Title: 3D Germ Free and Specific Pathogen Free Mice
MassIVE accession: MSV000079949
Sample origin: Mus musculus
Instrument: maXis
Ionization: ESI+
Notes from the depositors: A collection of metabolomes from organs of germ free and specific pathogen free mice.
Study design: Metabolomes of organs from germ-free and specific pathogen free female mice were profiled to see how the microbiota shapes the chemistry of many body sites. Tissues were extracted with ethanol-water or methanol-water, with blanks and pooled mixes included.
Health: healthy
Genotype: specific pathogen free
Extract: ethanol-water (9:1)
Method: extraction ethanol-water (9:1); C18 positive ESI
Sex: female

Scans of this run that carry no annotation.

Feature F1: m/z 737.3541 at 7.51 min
  81.0682/153
  109.1056/155
  137.0593/278
  184.0734/999
  185.0772/160
  216.2130/170
  251.0514/140
  283.0200/218
  341.3002/311
  477.3222/511
  477.3608/460
  478.3225/209
  478.3621/192
  623.3135/149
  649.6104/155
  679.3625/158
  735.4478/440
  737.3508/209

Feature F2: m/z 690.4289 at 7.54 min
  75.9606/74
  86.0960/129
  133.0891/75
  159.0771/74
  184.0735/999
  185.0792/138
  301.2695/93
  313.2695/68
  341.3019/137
  357.2411/86
  432.1825/70
  489.3185/109
  504.4545/70
  528.3353/80
  549.3635/73
  571.9488/78
  688.4225/115
  690.4233/84

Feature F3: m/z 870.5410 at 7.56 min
  102.8723/88
  142.1389/80
  148.0093/91
  184.0730/999
  185.0760/197
  198.0529/81
  261.1310/87
  313.2813/87
  507.3694/92
  571.3925/125
  577.3618/81
  658.4030/86
  687.6274/101
  688.6358/93
  770.4742/92
  850.5471/88
  854.5371/80
  870.5441/131

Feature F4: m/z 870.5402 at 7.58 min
  86.0997/75
  133.0650/59
  184.0724/999
  185.0765/76
  195.0990/56
  275.0937/57
  339.2785/61
  589.3918/55
  621.2795/54
  681.3754/53
  687.6180/94
  809.4839/77
  851.5355/55
  867.0435/55
  867.4048/54
  868.4714/71
  868.5237/94
  870.5528/126

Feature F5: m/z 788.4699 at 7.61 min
  119.0890/105
  125.0095/95
  140.0683/103
  172.0190/109
  184.0718/999
  185.0761/280
  199.1430/89
  313.2768/164
  314.2734/102
  341.3066/98
  367.4099/95
  465.3262/91
  478.3531/112
  486.6624/91
  531.3710/93
  605.5400/92
  629.4789/101
  770.4849/93

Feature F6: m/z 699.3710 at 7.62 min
  86.1034/94
  99.0432/147
  111.0827/108
  118.0997/101
  140.0847/96
  161.1044/124
  184.0737/473
  245.1045/92
  253.0476/93
  267.2686/118
  349.2368/113
  353.0250/94
  373.2345/198
  375.2536/275
  439.3398/999
  440.3483/372
  441.3427/174
  662.3324/128

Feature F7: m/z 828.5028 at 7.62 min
  47.0010/78
  57.0682/72
  125.0015/160
  137.9052/85
  163.0785/73
  182.9255/81
  184.0732/999
  185.0783/149
  478.3331/123
  517.3727/85
  537.2833/80
  608.3218/72
  767.4603/85
  769.4683/82
  794.4874/73
  812.5212/112
  826.4833/93
  828.5035/153

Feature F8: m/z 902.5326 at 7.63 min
  125.0018/80
  184.0735/999
  185.0777/226
  186.0871/78
  219.0514/82
  222.1189/91
  265.1474/75
  341.3004/110
  355.0897/73
  359.1542/79
  525.6208/74
  621.3985/75
  717.2496/86
  882.5192/81
  883.5099/86
  884.5148/91
  900.5236/138
  902.5229/82

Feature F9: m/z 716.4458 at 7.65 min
  108.0905/45
  111.0841/54
  151.0775/48
  184.0735/999
  185.0770/144
  292.1080/46
  347.2130/57
  389.2575/48
  439.3421/153
  440.3519/61
  461.3190/70
  465.2210/52
  655.3124/57
  660.3650/56
  683.3787/62
  698.4431/44
  714.4304/57
  716.4480/50

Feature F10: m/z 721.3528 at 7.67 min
  184.0738/959
  191.0745/130
  262.0921/115
  265.0041/115
  283.0199/999
  284.0254/122
  347.2178/334
  397.2316/344
  398.2328/313
  399.2493/332
  439.3398/191
  455.0874/143
  461.3217/673
  461.4214/115
  462.3220/122
  506.3542/143
  718.4324/124
  721.3517/613

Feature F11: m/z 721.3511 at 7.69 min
  95.0897/102
  184.0732/999
  185.0768/145
  203.0553/104
  283.0209/569
  347.2214/122
  375.2565/115
  395.2479/105
  395.3157/158
  399.2545/249
  439.3400/213
  441.3549/122
  443.2501/116
  461.3219/498
  462.3305/165
  479.3446/180
  719.4829/105
  721.3511/508

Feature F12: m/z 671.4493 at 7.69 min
  86.0932/50
  95.1072/39
  124.9979/39
  184.0720/245
  186.0766/48
  244.1289/39
  258.9065/54
  332.0963/42
  343.2336/40
  347.2178/999
  348.2218/137
  349.2254/105
  371.2639/42
  375.2447/48
  477.3599/49
  482.3344/38
  485.3216/39
  533.3448/54

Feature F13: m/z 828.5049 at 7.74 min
  184.0729/999
  185.0742/149
  227.0998/85
  305.2054/84
  313.2771/104
  339.3007/92
  344.2396/88
  356.3041/81
  367.2827/117
  538.2372/82
  571.3123/80
  651.4525/134
  667.4611/99
  792.4856/91
  808.4386/85
  810.4927/114
  813.5207/81
  828.4954/135

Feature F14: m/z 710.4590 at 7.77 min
  140.0682/52
  184.0727/999
  185.0769/155
  205.0403/45
  245.1086/47
  265.1492/44
  299.1551/58
  311.1729/49
  311.3131/44
  367.3008/64
  430.1273/48
  452.3733/53
  536.3345/48
  649.3511/46
  660.4224/153
  661.4167/59
  707.4784/128
  708.4963/52

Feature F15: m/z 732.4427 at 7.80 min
  51.9978/110
  141.0699/87
  142.9673/100
  184.0739/999
  185.0768/233
  310.3213/89
  343.0973/88
  397.1323/93
  447.3434/91
  450.3545/91
  452.3647/88
  536.9947/98
  589.4017/87
  603.3798/95
  673.3652/128
  713.4107/85
  729.4119/92
  732.4387/204

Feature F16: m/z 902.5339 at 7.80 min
  86.0988/119
  135.0396/115
  157.0653/136
  183.0760/129
  183.9485/136
  184.0728/999
  249.1271/120
  313.2803/131
  327.1451/119
  426.3346/105
  583.3725/113
  630.3714/131
  673.4078/133
  695.4047/113
  721.3491/113
  898.5098/134
  900.5218/141
  902.5291/188

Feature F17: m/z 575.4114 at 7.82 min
  93.0732/154
  95.0820/159
  134.0161/117
  135.0952/122
  184.0728/213
  213.0445/127
  250.2551/127
  292.2268/139
  311.2574/156
  313.2772/242
  362.1482/130
  395.1704/120
  455.9025/127
  471.2801/117
  506.3638/127
  509.9621/132
  542.0217/125
  575.4134/999

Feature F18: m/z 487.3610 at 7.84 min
  53.0699/100
  81.0699/108
  99.1052/188
  130.0442/137
  142.0587/75
  181.0967/90
  197.0811/77
  198.9244/120
  235.0470/79
  249.0113/73
  283.1072/75
  293.1893/75
  335.2234/98
  378.0984/79
  399.2113/73
  419.0687/79
  474.7994/63
  487.3590/999

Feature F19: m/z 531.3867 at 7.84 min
  87.1025/95
  111.0870/116
  133.0674/75
  171.0091/96
  172.8937/77
  184.1024/84
  185.1045/80
  186.0766/104
  253.0964/74
  263.1271/132
  283.2611/88
  305.2109/80
  348.1755/92
  417.0203/75
  442.2252/80
  449.2295/74
  529.2512/88
  531.3870/999

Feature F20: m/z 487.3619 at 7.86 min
  95.0860/90
  132.1082/109
  135.0905/103
  184.0712/86
  209.0764/122
  242.0992/94
  313.2171/87
  337.1329/83
  341.2148/78
  341.3030/106
  342.9796/81
  362.7912/72
  376.1409/103
  421.1789/75
  424.1500/90
  468.4019/75
  485.2251/94
  487.3615/999

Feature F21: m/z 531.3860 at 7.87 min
  121.1041/104
  132.1014/113
  181.1233/101
  209.1425/81
  213.1517/89
  244.1604/96
  253.1373/66
  268.9238/78
  315.1409/103
  329.1943/89
  340.2718/66
  343.2153/103
  350.2666/66
  369.1914/89
  507.1062/88
  516.3379/85
  529.3047/86
  531.3884/999

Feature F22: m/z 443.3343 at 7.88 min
  86.0961/78
  98.9845/88
  109.0681/110
  123.0831/91
  125.0012/113
  133.0627/71
  151.0773/85
  168.0430/81
  168.9693/100
  184.0734/139
  198.1149/72
  211.0560/84
  223.0205/88
  232.1515/133
  273.0207/97
  295.1973/100
  333.1700/78
  443.3333/999

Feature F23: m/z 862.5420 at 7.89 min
  137.1430/55
  142.0231/60
  165.0901/55
  184.0728/999
  185.0746/145
  313.2693/95
  387.2909/60
  478.3465/74
  496.3287/56
  596.3855/67
  662.4006/58
  720.4728/58
  772.4745/56
  790.5291/66
  809.5890/54
  848.3972/57
  860.5357/140
  862.5455/150

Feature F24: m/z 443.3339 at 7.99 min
  105.0737/138
  119.0847/132
  121.0931/101
  125.0159/123
  136.9382/123
  160.1169/138
  164.1973/130
  184.0744/466
  186.1389/117
  187.0376/97
  200.9987/104
  207.1350/136
  217.0202/127
  228.1286/104
  251.0322/125
  339.2093/106
  358.2432/123
  443.3347/999

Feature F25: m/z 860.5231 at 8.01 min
  86.1017/64
  109.0661/59
  143.1007/59
  184.0741/999
  185.0762/187
  238.9948/62
  239.1485/59
  304.2205/60
  313.2737/82
  425.3179/60
  488.2209/59
  491.3575/60
  797.4930/72
  824.4993/61
  845.5400/66
  857.5510/79
  858.5221/62
  860.5292/200

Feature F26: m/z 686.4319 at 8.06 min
  105.0717/116
  136.0789/114
  157.1053/119
  163.2106/116
  175.0751/135
  184.0728/999
  184.1027/101
  258.1432/116
  281.1039/107
  297.1816/123
  312.3033/130
  333.2316/164
  335.2123/181
  339.2717/107
  341.2938/117
  341.3159/105
  411.0097/114
  443.2498/103

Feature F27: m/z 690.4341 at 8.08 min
  86.0981/147
  105.0780/86
  168.0690/70
  179.0722/79
  184.0731/999
  185.0769/183
  197.0869/67
  333.2368/108
  341.3094/74
  343.3044/66
  347.2166/87
  377.2639/235
  381.2490/69
  421.2736/67
  506.3588/90
  551.3737/87
  688.4390/90
  690.4325/149

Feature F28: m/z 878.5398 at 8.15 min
  86.0960/102
  104.1100/111
  125.0025/102
  184.0742/999
  185.0724/142
  259.0827/101
  286.9898/109
  320.1076/116
  411.1987/99
  466.2956/96
  476.2769/101
  585.4869/114
  622.3897/112
  695.4781/101
  767.4048/107
  843.5312/104
  876.5238/298
  878.5512/111

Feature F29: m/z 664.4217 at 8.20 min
  76.0943/68
  81.8810/46
  86.0980/45
  117.9552/46
  120.0107/47
  121.0670/45
  125.0002/103
  150.1139/69
  157.8488/51
  184.0739/999
  206.0125/53
  288.1465/51
  331.2234/237
  331.9668/49
  332.2291/77
  355.2270/206
  507.3665/46
  664.4205/150

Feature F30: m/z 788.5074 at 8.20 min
  53.9102/104
  74.0208/104
  98.9925/94
  123.0413/94
  133.0697/100
  184.0718/999
  185.0738/99
  233.1340/103
  236.9710/89
  313.2736/127
  482.2658/92
  489.3505/120
  527.3779/130
  529.3927/148
  567.5281/92
  607.3817/93
  645.4727/108
  788.5100/183

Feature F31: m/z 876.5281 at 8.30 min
  112.9490/85
  124.9989/84
  146.9837/74
  159.0900/73
  184.0741/999
  185.0789/172
  339.2917/128
  347.1416/74
  397.2994/94
  446.2214/82
  687.6353/160
  688.6399/75
  708.4669/82
  773.4977/73
  872.5521/271
  873.5626/114
  874.5902/188
  876.5248/188

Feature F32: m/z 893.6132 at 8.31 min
  95.0898/137
  104.1100/176
  184.0718/999
  185.0773/138
  245.1707/111
  269.1421/117
  313.2732/102
  341.3080/140
  468.7540/116
  526.3135/104
  594.2106/104
  653.4705/108
  709.4606/105
  831.4420/101
  857.5692/117
  858.5708/104
  890.5717/144
  893.6160/436

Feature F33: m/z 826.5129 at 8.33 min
  107.0471/47
  124.9998/45
  145.1073/41
  158.0833/44
  184.0734/999
  218.7601/44
  251.7348/52
  334.2299/42
  339.1982/45
  361.1571/52
  397.2946/47
  609.1551/45
  651.4647/52
  684.3878/55
  763.9173/41
  779.9723/45
  813.5359/54
  824.5574/55

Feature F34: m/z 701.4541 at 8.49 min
  86.0980/114
  167.1423/113
  184.0727/999
  193.1217/113
  197.0811/94
  221.1602/91
  222.8840/96
  251.1458/128
  338.8728/88
  351.2348/96
  373.2072/840
  374.1045/82
  374.2186/113
  375.2452/123
  375.2743/83
  557.4061/88
  578.4146/119
  603.3366/113

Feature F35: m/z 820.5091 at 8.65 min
  184.0723/999
  195.0070/82
  235.1347/80
  320.2316/82
  379.2864/112
  466.1232/82
  527.3850/81
  633.5770/85
  635.4272/99
  637.4355/169
  640.4554/82
  761.4272/315
  762.4321/132
  763.4568/119
  765.4717/107
  816.7412/84
  818.5845/112
  820.5211/141

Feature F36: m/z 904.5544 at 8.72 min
  104.1081/219
  184.0737/999
  233.1156/122
  233.1551/118
  255.1592/114
  271.2041/159
  342.3101/124
  441.2223/112
  447.2807/120
  476.0778/120
  504.3705/118
  526.9481/150
  548.6456/116
  628.4801/134
  699.2688/118
  760.4773/112
  901.5374/124
  904.5673/203

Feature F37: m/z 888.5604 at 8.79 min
  184.0726/999
  186.0790/203
  223.9860/111
  274.2237/145
  283.0129/100
  310.1810/111
  341.3056/239
  347.2555/111
  367.2875/105
  482.3257/129
  538.3983/109
  746.4423/111
  763.1970/129
  829.2534/103
  869.5671/102
  870.5626/187
  884.7563/103
  885.5392/112

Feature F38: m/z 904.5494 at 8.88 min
  121.9566/114
  155.0045/116
  162.9237/118
  184.0734/999
  186.1145/147
  203.1378/127
  327.2209/143
  471.2843/133
  524.3686/123
  623.5116/135
  625.0911/118
  645.4871/131
  674.4329/183
  726.4467/127
  850.5352/125
  900.5358/120
  902.5314/116
  902.5983/116

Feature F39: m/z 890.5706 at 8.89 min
  95.0919/129
  154.0902/141
  184.0732/999
  185.0783/139
  207.9939/133
  269.2272/143
  313.2736/160
  341.3153/173
  349.2221/135
  392.0193/122
  455.3465/122
  515.7601/122
  548.2267/145
  668.3832/129
  723.4335/124
  746.4661/122
  761.4535/124
  890.5785/135

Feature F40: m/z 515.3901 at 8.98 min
  91.0476/78
  181.0189/65
  211.9865/74
  257.2686/72
  284.2619/94
  286.8484/72
  423.9165/74
  435.1551/58
  469.3354/88
  478.3268/87
  487.3597/65
  488.2027/58
  506.3945/71
  506.8419/58
  511.7002/66
  512.5054/94
  513.1671/70
  515.3877/999

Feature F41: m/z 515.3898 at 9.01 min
  95.0909/281
  97.0987/166
  103.0842/183
  107.0491/147
  109.1061/176
  123.1204/252
  145.1192/152
  149.1346/143
  181.0550/164
  184.0758/407
  192.1833/143
  201.9833/174
  215.1645/190
  219.2101/164
  239.2374/304
  257.2458/504
  485.2247/150
  515.3922/999

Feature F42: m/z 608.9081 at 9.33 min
  87.0436/583
  115.0798/780
  200.1252/572
  201.1171/562
  261.1710/999
  272.1837/718
  319.2157/541
  323.3167/624
  338.2069/614
  377.2984/624
  406.9534/603
  417.2418/718
  427.3287/593
  467.1548/624
  473.8510/635
  487.3073/614
  515.3221/718
  566.1030/572

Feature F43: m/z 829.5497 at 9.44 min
  86.1016/85
  87.0430/86
  167.1113/102
  184.0738/999
  185.0776/185
  185.0988/160
  186.0780/122
  191.1074/98
  239.2404/78
  365.0284/98
  403.1805/76
  427.2956/88
  464.3232/83
  628.4746/79
  647.6907/82
  688.4508/103
  780.5391/91
  807.2377/91

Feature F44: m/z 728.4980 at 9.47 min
  115.0776/82
  117.0909/80
  162.9084/79
  175.1301/79
  184.0717/287
  203.1206/78
  215.1597/123
  233.1717/75
  244.1620/84
  246.0400/106
  380.0757/87
  402.0078/82
  429.3732/99
  685.4371/999
  686.4415/550
  687.4416/153
  708.6139/74
  726.0122/82

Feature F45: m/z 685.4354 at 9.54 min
  81.0717/42
  133.0834/37
  138.1084/42
  175.1040/35
  185.0800/35
  222.9789/33
  233.1793/31
  247.1327/32
  313.2700/32
  337.9584/38
  369.7914/32
  417.2677/35
  572.6821/37
  587.4515/32
  656.3912/35
  667.5251/36
  672.7172/37
  685.4354/999

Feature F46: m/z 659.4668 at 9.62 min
  115.0821/136
  133.1087/152
  177.1064/139
  189.0577/154
  255.1435/129
  291.1914/145
  319.0385/150
  380.7392/139
  406.8816/127
  429.2791/143
  429.8477/166
  439.2053/338
  484.7441/129
  495.2672/854
  495.3313/145
  551.3292/999
  607.3931/266
  659.4700/284

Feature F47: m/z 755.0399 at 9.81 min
  117.0887/203
  157.1149/130
  166.0982/124
  175.1359/220
  184.0719/999
  214.8182/145
  215.1469/266
  236.1334/124
  244.1670/124
  273.1853/151
  302.2153/208
  343.7796/132
  607.3944/181
  615.4861/132
  663.4603/145
  697.4623/157
  740.5276/189
  752.4935/157

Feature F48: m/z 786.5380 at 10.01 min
  124.0885/257
  126.9547/183
  146.1220/148
  175.1351/159
  184.0726/999
  186.1268/232
  215.1403/246
  216.9265/145
  244.1614/232
  284.8144/306
  395.3587/246
  599.5092/150
  635.3354/150
  698.4538/161
  782.5746/154
  783.0458/150
  784.5894/235
  786.5382/623

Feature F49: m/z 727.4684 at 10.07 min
  190.9041/45
  200.1175/45
  204.1277/42
  261.1740/74
  273.1815/42
  337.1292/41
  401.7209/42
  410.2762/47
  511.5743/46
  607.4885/41
  685.0643/46
  685.4324/999
  685.5529/87
  685.7212/41
  686.4407/464
  687.4424/164
  688.4283/45
  727.4660/64

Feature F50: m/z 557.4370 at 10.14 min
  127.0555/72
  133.0878/66
  150.9771/89
  176.0600/108
  181.1553/65
  185.8866/129
  218.9160/65
  284.8152/101
  291.2723/69
  302.8278/74
  311.2885/81
  342.7586/101
  393.2005/87
  423.3354/68
  437.0147/90
  438.4828/75
  515.3192/84
  557.4389/999

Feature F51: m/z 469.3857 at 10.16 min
  109.1033/169
  184.8880/106
  187.1246/140
  208.9097/104
  285.8091/106
  299.1345/188
  303.9532/120
  315.1656/128
  326.9080/169
  334.3065/96
  336.8190/140
  369.9901/135
  371.1189/101
  377.1593/164
  385.2943/113
  400.2959/113
  429.2950/169
  469.3866/999

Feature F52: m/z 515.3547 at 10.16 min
  174.8121/136
  178.1738/136
  256.2716/132
  259.0732/126
  283.2640/119
  319.8055/100
  320.0721/115
  327.7603/98
  345.8423/109
  354.8137/251
  375.2855/109
  379.7812/107
  426.2526/141
  459.2826/115
  489.8160/124
  512.5099/104
  513.4095/999
  515.3575/618

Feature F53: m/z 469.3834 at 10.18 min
  81.0691/102
  161.1272/90
  162.9085/67
  173.1289/79
  174.9541/72
  184.8962/84
  242.8576/76
  302.0088/90
  312.1311/72
  350.1663/81
  351.2049/96
  357.0516/76
  385.1696/69
  426.3965/86
  463.8867/67
  466.5407/78
  467.3062/84
  469.3829/999

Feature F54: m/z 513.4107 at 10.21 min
  67.9429/164
  80.9483/213
  181.9512/168
  256.2663/206
  261.0066/155
  282.8265/210
  283.2691/187
  291.8160/190
  298.8841/168
  316.7951/174
  343.1274/168
  354.8169/206
  469.3142/229
  486.2905/210
  496.1681/187
  508.8050/168
  511.6877/158
  513.4095/999

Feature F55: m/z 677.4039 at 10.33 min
  80.9480/159
  85.8636/159
  99.0792/178
  184.8876/365
  216.9232/351
  217.0374/178
  242.8540/229
  243.2879/204
  302.8274/209
  303.8210/173
  342.2173/178
  413.2888/161
  421.2392/175
  423.2489/175
  465.3424/173
  643.3714/204
  674.8932/159
  677.4072/999

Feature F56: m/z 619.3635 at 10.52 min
  173.0635/251
  176.0680/203
  229.0753/210
  284.8220/210
  393.2874/186
  407.7677/196
  418.3076/203
  428.3236/245
  450.1649/207
  480.3768/162
  515.3445/193
  563.2403/186
  573.3583/190
  574.3480/169
  609.6119/169
  616.5761/634
  617.3978/296
  619.3659/999

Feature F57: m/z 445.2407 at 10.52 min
  80.9500/154
  123.1163/137
  130.9228/122
  176.0865/152
  184.9042/122
  199.0672/129
  202.9137/134
  240.9746/124
  294.2417/139
  299.1620/129
  329.2303/137
  330.1037/139
  369.2831/142
  395.4665/152
  399.2847/179
  400.3834/114
  443.3329/191
  445.2354/999

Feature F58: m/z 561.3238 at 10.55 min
  182.8968/188
  184.8933/188
  219.0719/175
  242.8481/197
  282.2813/172
  310.3095/194
  391.2833/154
  394.9882/212
  430.7294/163
  462.0813/160
  467.9798/178
  495.3394/175
  515.3205/160
  516.3105/160
  553.0961/175
  559.3806/793
  559.5169/999
  561.3185/519

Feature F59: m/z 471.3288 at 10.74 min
  119.0845/150
  181.1792/91
  184.8850/144
  217.0932/95
  242.8449/104
  274.9978/116
  296.9789/112
  341.1630/100
  357.1487/83
  385.2549/93
  397.2905/112
  427.2624/93
  458.2688/77
  463.5007/126
  469.2531/108
  469.3479/120
  469.3842/217
  471.3230/999

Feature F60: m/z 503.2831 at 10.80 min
  157.0231/98
  162.9821/128
  168.0352/130
  184.8983/100
  197.2261/117
  219.0573/92
  230.9778/107
  252.8749/113
  287.1955/128
  325.9815/122
  399.2428/117
  403.1527/104
  445.2523/104
  455.0495/138
  458.2732/126
  459.2743/100
  478.8141/121
  503.2829/999

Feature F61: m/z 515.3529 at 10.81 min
  107.9644/127
  208.1347/120
  226.8933/92
  239.0807/100
  243.8437/108
  269.2108/88
  284.8082/108
  291.8292/104
  301.0802/102
  318.7847/90
  336.8009/114
  367.1814/100
  428.7929/133
  445.8188/100
  474.9810/110
  513.4177/161
  513.4556/120
  515.3553/999

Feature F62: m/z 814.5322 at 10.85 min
  87.0453/192
  88.0473/131
  117.0889/118
  157.1257/141
  184.0734/114
  200.1195/649
  203.1275/350
  216.9146/129
  229.1440/323
  233.1883/160
  317.2402/146
  345.2226/124
  377.2620/122
  443.7724/133
  747.4747/167
  812.0463/198
  812.5543/221
  814.5317/999

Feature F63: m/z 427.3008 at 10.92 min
  82.9456/101
  151.9483/87
  158.9636/94
  163.1115/115
  165.0936/127
  177.1617/85
  204.9892/87
  244.8348/87
  265.0036/97
  312.8295/87
  371.1626/142
  386.1845/89
  387.1617/116
  389.3394/90
  393.0979/102
  409.4111/125
  425.2917/113
  427.3039/999

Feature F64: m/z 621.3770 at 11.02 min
  123.0830/125
  157.1201/152
  204.9919/145
  237.8189/154
  250.9532/129
  268.8389/132
  313.1828/999
  313.2187/174
  314.1844/132
  314.3366/145
  328.2678/176
  421.2316/178
  553.3832/620
  554.3904/306
  555.3822/192
  618.6065/163
  619.3683/549
  619.4464/172

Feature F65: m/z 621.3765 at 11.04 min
  100.0770/164
  163.0707/175
  216.9117/170
  226.9460/231
  270.1571/159
  313.1792/999
  313.2414/175
  314.1860/387
  315.1819/261
  341.2108/159
  379.3781/192
  395.2092/161
  397.1202/217
  553.3893/768
  554.3975/237
  618.8863/167
  619.3697/657
  621.3716/267

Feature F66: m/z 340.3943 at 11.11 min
  80.9572/91
  103.0582/109
  106.0665/117
  109.0682/139
  175.9602/87
  182.0343/105
  216.8917/46
  227.0314/109
  243.1182/95
  296.2997/119
  299.1453/77
  327.0846/66
  340.3911/999

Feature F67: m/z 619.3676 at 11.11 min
  185.1100/96
  204.0627/154
  206.9322/101
  285.8297/107
  292.9206/99
  304.8138/116
  313.1815/343
  348.8177/121
  357.1497/96
  393.0160/107
  418.7638/110
  421.0979/116
  483.3779/108
  487.7732/99
  530.1752/94
  594.9099/121
  617.4036/298
  619.3683/999

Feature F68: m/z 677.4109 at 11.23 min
  145.0835/98
  156.0407/102
  158.9620/107
  162.9998/121
  216.9314/103
  217.0877/96
  225.2256/86
  253.2133/84
  268.9011/86
  326.7800/110
  389.1906/117
  408.9449/88
  437.0400/84
  504.8259/115
  506.6678/86
  654.6862/110
  675.5013/102
  677.4100/999

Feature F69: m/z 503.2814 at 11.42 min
  107.9686/105
  184.8922/157
  196.8803/125
  217.9234/109
  230.9857/105
  241.1015/121
  252.8708/125
  279.9654/111
  319.9872/97
  364.3040/97
  399.2274/170
  445.2654/99
  457.2765/226
  457.3117/115
  460.4342/101
  501.3476/99
  501.4229/155
  503.2805/999

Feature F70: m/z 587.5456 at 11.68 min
  82.9473/148
  120.0039/106
  127.0756/106
  132.9892/100
  135.0072/121
  148.9832/118
  158.9613/287
  190.8986/118
  216.9212/149
  227.9663/153
  232.8938/103
  280.9968/100
  328.3146/98
  383.0926/108
  418.9907/100
  506.2959/105
  565.3838/121
  587.5448/999

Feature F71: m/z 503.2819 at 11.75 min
  106.9504/131
  107.9663/118
  113.9608/118
  132.9869/125
  165.9262/151
  168.0770/135
  184.8942/151
  206.8746/120
  210.8880/173
  217.0757/120
  270.9616/131
  275.1331/175
  332.1002/120
  371.1608/197
  415.2232/125
  457.2755/214
  501.2854/125
  503.2844/999

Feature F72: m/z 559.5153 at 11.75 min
  104.0046/177
  134.9992/146
  162.9946/160
  172.9797/160
  211.0324/146
  212.9890/146
  217.0816/196
  226.9523/160
  234.0267/208
  252.8715/227
  311.8323/157
  358.2429/180
  426.9586/182
  431.1254/152
  457.2568/154
  515.3214/306
  516.3187/233
  559.5120/999

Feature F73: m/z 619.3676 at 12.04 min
  132.9869/146
  185.0797/141
  208.9554/138
  216.9281/143
  271.0662/141
  273.1812/148
  283.0029/141
  344.2320/211
  350.2327/166
  422.9589/154
  482.1904/196
  553.8439/151
  573.3586/209
  615.6004/133
  616.5920/151
  617.2720/133
  617.4506/154
  619.3657/999

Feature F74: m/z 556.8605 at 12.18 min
  89.0580/396
  101.1005/543
  155.9348/402
  157.1410/416
  158.9714/583
  190.8943/389
  203.1304/369
  216.9256/999
  218.9247/396
  254.8717/369
  286.9478/456
  296.0055/483
  322.9112/449
  355.0431/396
  388.2325/396
  404.9171/369
  419.1562/375
  553.8429/744
